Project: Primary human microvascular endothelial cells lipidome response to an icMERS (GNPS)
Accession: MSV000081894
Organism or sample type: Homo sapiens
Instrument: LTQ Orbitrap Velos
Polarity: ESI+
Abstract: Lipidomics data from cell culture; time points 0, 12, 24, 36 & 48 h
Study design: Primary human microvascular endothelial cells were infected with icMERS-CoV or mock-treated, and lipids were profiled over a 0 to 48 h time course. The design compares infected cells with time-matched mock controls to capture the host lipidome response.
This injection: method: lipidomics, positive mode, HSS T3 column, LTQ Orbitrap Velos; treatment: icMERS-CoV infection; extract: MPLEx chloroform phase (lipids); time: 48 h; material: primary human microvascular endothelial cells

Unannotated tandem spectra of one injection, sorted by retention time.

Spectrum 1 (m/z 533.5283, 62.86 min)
strong (>30%): 515.5458
medium (5-30%): 497.5453 487.5356 477.4889 463.4714 449.4968 435.4115 421.3483 407.3870 393.3697 379.4175 365.3588 351.3772 337.3436 323.3198 309.2892 305.3184 295.2727 281.2336 267.2473 253.2871 249.2605 239.2216 225.1474 221.1659 211.1664 207.1972 197.2455 193.1781 183.1992 179.1867 169.1275 151.1206 137.1183 123.1152
weak (<5%): 277.2613

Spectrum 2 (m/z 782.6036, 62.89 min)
strong (>30%): 392.2983
medium (5-30%): 764.6458 641.5951
weak (<5%): 420.3645 392.9333 294.3248

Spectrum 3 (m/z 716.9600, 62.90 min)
strong (>30%): 699.6932 698.7262 661.5386
medium (5-30%): 681.7017 680.7783 670.6692 660.7798 658.7218 657.7249 656.7385 610.3465 609.4080 604.6893 184.1065
weak (<5%): 684.8829 671.7143 669.5964 659.6342 642.7985 641.8933 641.0247 640.3726 629.7439 628.5904 627.1761 618.9055 615.8069 605.5770 587.5842 586.6507 585.6704 575.6456 551.6470 545.8820 461.4230 364.3768

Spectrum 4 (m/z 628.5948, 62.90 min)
strong (>30%): 262.2526
medium (5-30%): 280.2631 264.2680 250.2529
weak (<5%): 610.5912 282.2788 263.2561 252.2686

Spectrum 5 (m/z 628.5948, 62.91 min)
strong (>30%): 610.6359 262.2846
medium (5-30%): 598.6170 280.3260 264.2969
weak (<5%): 611.4105 366.4080

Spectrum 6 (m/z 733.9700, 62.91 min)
strong (>30%): 184.0729
medium (5-30%): 185.0763
weak (<5%): 645.6096 283.1863

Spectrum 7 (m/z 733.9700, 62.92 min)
strong (>30%): 715.7153 184.0392
medium (5-30%): 716.6736 697.7123 687.7676 677.5314 675.6420 673.6910 669.5855 659.6875 645.6974 592.5423
weak (<5%): 701.6560 646.6178 617.5092 603.7301 587.6308 496.3270 185.0141

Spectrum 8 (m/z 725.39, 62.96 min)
strong (>30%): 708.3285 351.3943
medium (5-30%): 707.0043 340.0235 333.3877
weak (<5%): 352.0974

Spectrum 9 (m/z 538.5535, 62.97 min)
strong (>30%): 520.5423
medium (5-30%): 464.5185 366.4092 310.3095 298.3087 282.2780 270.3149 267.2675 239.2361 123.1167 111.1167 109.1011 95.0851
weak (<5%): 532.3867 510.5582 508.5401 450.9392 422.4758 419.1266 401.0013 365.0002 364.7599 338.3792 310.3459 282.3135 246.7487 242.2847 183.1732 151.1486 149.1326 97.1007

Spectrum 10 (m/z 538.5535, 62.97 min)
strong (>30%): 521.6105 520.6280 503.5147
medium (5-30%): 485.5621 167.1460 123.1178
weak (<5%): 239.2626

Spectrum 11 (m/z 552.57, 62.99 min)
strong (>30%): 535.5720 534.6564 496.3420
medium (5-30%): 517.5089 495.3712 286.3540 285.3280 284.3215
weak (<5%): 533.7594 494.7126 325.3525 314.3387 270.3264

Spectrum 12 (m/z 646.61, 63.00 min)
strong (>30%): 628.6376
medium (5-30%): 629.5583
weak (<5%): 611.5994 610.6248 591.3444 590.4378 287.2272
